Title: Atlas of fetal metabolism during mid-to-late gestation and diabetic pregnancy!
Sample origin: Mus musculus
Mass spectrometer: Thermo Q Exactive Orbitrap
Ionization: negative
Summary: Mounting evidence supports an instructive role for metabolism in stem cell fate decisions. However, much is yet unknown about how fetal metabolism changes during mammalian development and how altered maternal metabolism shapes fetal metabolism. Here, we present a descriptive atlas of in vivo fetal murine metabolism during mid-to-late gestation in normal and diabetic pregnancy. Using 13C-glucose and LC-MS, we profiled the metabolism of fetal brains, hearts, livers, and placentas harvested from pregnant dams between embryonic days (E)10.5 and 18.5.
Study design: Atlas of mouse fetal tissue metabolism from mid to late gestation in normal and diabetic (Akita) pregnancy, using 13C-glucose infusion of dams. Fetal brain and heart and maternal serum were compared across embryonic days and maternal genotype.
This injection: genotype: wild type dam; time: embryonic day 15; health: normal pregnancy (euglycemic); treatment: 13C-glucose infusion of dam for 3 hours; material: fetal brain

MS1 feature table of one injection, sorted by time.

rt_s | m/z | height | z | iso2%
1380 | 490.873 | 3.0e4 | - | -
1380 | 276.196 | 2.7e4 | - | -
1380 | 485.133 | 2.2e4 | - | -
1380 | 253.144 | 2.2e4 | - | -
1380 | 207.011 | 2.1e4 | - | -
1380 | 148.951 | 2.1e4 | - | -
1380 | 133.064 | 1.9e4 | - | -
1380 | 233.923 | 1.8e4 | - | -
1380 | 226.180 | 1.5e4 | - | -
1380 | 388.891 | 1.5e4 | - | -
1380 | 316.044 | 1.5e4 | - | -
1380 | 156.954 | 1.3e4 | - | -
1380 | 155.946 | 1.3e4 | - | -
1380 | 234.149 | 1.3e4 | - | -
1380 | 361.259 | 1.2e4 | - | -
1380 | 195.102 | 1.1e4 | - | -
1380 | 236.165 | 1.1e4 | - | -
1380 | 329.287 | 1.0e4 | - | -
1383 | 232.924 | 1.2e5 | - | -
1383 | 173.956 | 1.1e5 | 1 | -
1383 | 235.181 | 8.7e4 | - | -
1383 | 174.953 | 6.7e4 | - | -
1383 | 205.159 | 4.5e4 | - | -
1383 | 184.951 | 2.4e4 | - | -
1383 | 310.901 | 2.4e4 | - | -
1383 | 278.187 | 2.0e4 | - | -
1383 | 484.878 | 2.0e4 | - | -
1383 | 160.075 | 1.9e4 | - | -
1383 | 247.181 | 1.8e4 | - | -
1383 | 127.947 | 1.8e4 | - | -
1383 | 234.921 | 1.3e4 | - | -
1383 | 313.930 | 1.3e4 | - | -
1383 | 166.060 | 1.2e4 | - | -
1383 | 292.891 | 1.1e4 | - | -
1386 | 235.953 | 5.7e4 | - | -
1386 | 248.972 | 4.6e4 | - | -
1386 | 208.934 | 3.7e4 | - | -
1386 | 105.934 | 3.5e4 | - | -
1386 | 123.901 | 2.9e4 | - | -
1386 | 158.910 | 2.9e4 | - | -
1386 | 163.111 | 2.0e4 | - | -
1386 | 167.118 | 1.9e4 | - | -
1386 | 233.190 | 1.6e4 | - | -
1386 | 176.842 | 1.6e4 | - | -
1386 | 210.931 | 1.6e4 | - | -
1386 | 94.976 | 1.3e4 | - | -
1386 | 172.992 | 1.1e4 | - | -
1386 | 133.013 | 1.0e4 | - | -
1390 | 182.896 | 8.4e4 | - | -
1390 | 114.935 | 5.5e4 | - | -
1390 | 124.006 | 2.7e4 | - | -
1390 | 160.910 | 2.6e4 | - | -
1390 | 224.930 | 1.3e4 | - | -
1390 | 192.022 | 1.3e4 | - | -
1390 | 165.996 | 1.3e4 | - | -
1390 | 420.853 | 1.1e4 | - | -
1390 | 183.080 | 1.1e4 | - | -
1390 | 125.899 | 1.0e4 | - | -
1390 | 432.898 | 1.0e4 | - | -
1393 | 411.089 | 6.1e4 | 1 | -
1393 | 95.003 | 2.7e4 | - | -
1393 | 193.025 | 1.4e4 | - | -
1393 | 175.024 | 1.0e4 | - | -
1397 | 183.029 | 1.1e5 | - | -
1397 | 120.044 | 3.2e4 | - | -
1397 | 184.986 | 3.2e4 | - | -
1397 | 319.898 | 1.1e4 | - | -
1400 | 306.076 | 2.1e4 | - | -
1400 | 510.875 | 1.1e4 | - | -
1400 | 140.010 | 9.9e3 | - | -
1404 | 336.898 | 7.8e4 | - | -
1404 | 182.987 | 7.5e4 | - | -
1404 | 357.883 | 9.9e3 | - | -
1407 | 343.062 | 3.8e4 | - | -
1407 | 335.901 | 2.1e4 | - | -
1407 | 166.031 | 1.4e4 | - | -
1407 | 126.904 | 1.3e4 | - | -
1411 | 182.935 | 1.0e5 | - | -
1411 | 166.060 | 1.3e4 | - | -
1415 | 182.898 | 1.0e5 | - | -
1415 | 182.987 | 8.7e4 | - | -
1415 | 182.955 | 8.3e4 | - | -
1415 | 94.969 | 2.5e4 | - | -
1415 | 94.954 | 2.5e4 | - | -
1415 | 79.956 | 2.1e4 | - | -
1415 | 337.897 | 1.9e4 | - | -
1415 | 200.911 | 9.9e3 | - | -
1418 | 184.894 | 3.4e4 | - | -
1418 | 414.875 | 1.4e4 | - | -
1418 | 167.052 | 1.4e4 | - | -
1422 | 396.025 | 3.4e4 | - | -
1422 | 116.933 | 2.7e4 | - | -
1422 | 338.894 | 1.3e4 | - | -
1426 | 139.937 | 4.1e4 | - | -
1426 | 136.947 | 2.1e4 | - | -
1429 | 96.983 | 2.0e4 | - | -
1429 | 182.943 | 2.0e4 | - | -
1433 | 184.937 | 6.0e4 | - | -
1436 | 184.967 | 5.6e4 | - | -
1440 | 183.027 | 8.6e4 | - | -
1440 | 182.896 | 8.0e4 | - | -
1440 | 185.025 | 2.9e4 | - | -
1440 | 79.956 | 2.1e4 | - | -
1440 | 109.941 | 1.2e4 | - | -
1444 | 186.932 | 2.1e4 | - | -
1444 | 167.052 | 1.5e4 | - | -
1444 | 374.043 | 1.2e4 | - | -
1447 | 182.995 | 2.3e4 | - | -
1447 | 398.020 | 1.8e4 | - | -
1447 | 379.908 | 1.8e4 | - | -
1447 | 439.875 | 1.1e4 | - | -
1451 | 182.930 | 3.7e4 | - | -
1455 | 440.871 | 2.4e4 | - | -
1455 | 166.076 | 1.9e4 | - | -
1458 | 109.003 | 1.6e4 | - | -
1458 | 141.936 | 1.1e4 | - | -
1462 | 184.931 | 3.1e4 | - | -
1462 | 253.144 | 1.1e4 | - | -
1462 | 135.028 | 1.1e4 | - | -
1465 | 182.979 | 2.7e4 | - | -
1469 | 166.109 | 1.9e4 | - | -
1469 | 480.864 | 1.2e4 | - | -
1469 | 381.904 | 1.1e4 | - | -
1473 | 183.029 | 1.1e5 | - | -
1473 | 182.991 | 9.1e4 | - | -
1473 | 185.027 | 3.5e4 | - | -
1473 | 302.927 | 2.6e4 | - | -
1473 | 213.014 | 1.2e4 | - | -
1476 | 95.004 | 2.1e4 | - | -
1476 | 94.969 | 2.0e4 | - | -
1476 | 301.931 | 1.4e4 | - | -
1476 | 277.183 | 1.3e4 | - | -
1476 | 99.007 | 1.1e4 | - | -
1476 | 424.912 | 1.1e4 | - | -
1480 | 182.936 | 9.8e4 | - | -
1480 | 169.122 | 1.2e4 | - | -
1483 | 166.060 | 1.6e4 | - | -
1491 | 380.905 | 3.4e4 | - | -
1491 | 94.955 | 1.8e4 | - | -
1494 | 165.998 | 1.5e4 | - | -
1505 | 182.996 | 2.8e4 | - | -
1505 | 169.086 | 1.6e4 | - | -
1509 | 184.951 | 2.7e4 | - | -
1509 | 163.986 | 2.5e4 | - | -
1509 | 241.071 | 1.0e4 | - | -
1513 | 167.052 | 1.9e4 | - | -
1513 | 208.097 | 1.0e4 | - | -
1520 | 166.046 | 1.7e4 | - | -
1523 | 182.979 | 2.7e4 | - | -
1527 | 184.937 | 3.4e4 | - | -
1527 | 167.052 | 1.9e4 | - | -
1527 | 109.003 | 1.4e4 | - | -
1527 | 261.113 | 1.0e4 | - | -
1530 | 166.031 | 2.3e4 | - | -
1530 | 94.969 | 1.8e4 | - | -
1534 | 184.932 | 3.4e4 | - | -
1534 | 237.133 | 1.4e4 | - | -
1537 | 182.956 | 8.6e4 | - | -
1537 | 106.040 | 1.2e4 | - | -
1541 | 182.995 | 3.3e4 | - | -
1541 | 162.076 | 1.0e4 | - | -
1544 | 182.938 | 1.0e5 | - | -
1544 | 184.987 | 3.3e4 | - | -
1548 | 182.990 | 9.0e4 | - | -
1555 | 182.899 | 9.0e4 | - | -
1555 | 79.956 | 2.6e4 | - | -
1555 | 165.998 | 1.8e4 | - | -
1559 | 167.052 | 1.8e4 | - | -
1559 | 184.994 | 1.1e4 | - | -
1566 | 166.109 | 2.4e4 | - | -
1566 | 166.029 | 2.3e4 | - | -
1569 | 166.077 | 2.2e4 | - | -
1573 | 185.026 | 3.8e4 | - | -
1576 | 184.967 | 6.4e4 | - | -
1584 | 184.937 | 2.4e4 | - | -
1584 | 167.052 | 2.0e4 | - | -
1587 | 182.999 | 2.3e4 | - | -
1587 | 182.981 | 1.8e4 | - | -
1594 | 166.046 | 1.6e4 | - | -
1597 | 182.896 | 1.0e5 | - | -
1601 | 165.995 | 2.4e4 | - | -
1608 | 167.052 | 1.7e4 | - | -
1618 | 116.927 | 5.3e4 | - | -
1622 | 166.031 | 2.5e4 | - | -
1625 | 182.935 | 1.0e5 | - | -
1625 | 166.045 | 1.8e4 | - | -
1629 | 94.991 | 2.0e4 | - | -
1632 | 183.002 | 1.3e4 | - | -
1636 | 116.927 | 8.3e4 | - | -
1636 | 194.905 | 6.1e4 | - | -
1636 | 166.076 | 2.8e4 | - | -
1639 | 182.938 | 8.9e4 | - | -
1643 | 182.928 | 3.1e4 | - | -
1646 | 167.052 | 1.8e4 | - | -
1646 | 237.133 | 1.3e4 | - | -
1650 | 106.040 | 1.5e4 | - | -
1657 | 182.935 | 1.2e5 | - | -
1657 | 166.029 | 2.8e4 | - | -
1657 | 182.983 | 2.1e4 | - | -
1657 | 94.969 | 1.4e4 | - | -
1660 | 184.931 | 3.8e4 | - | -
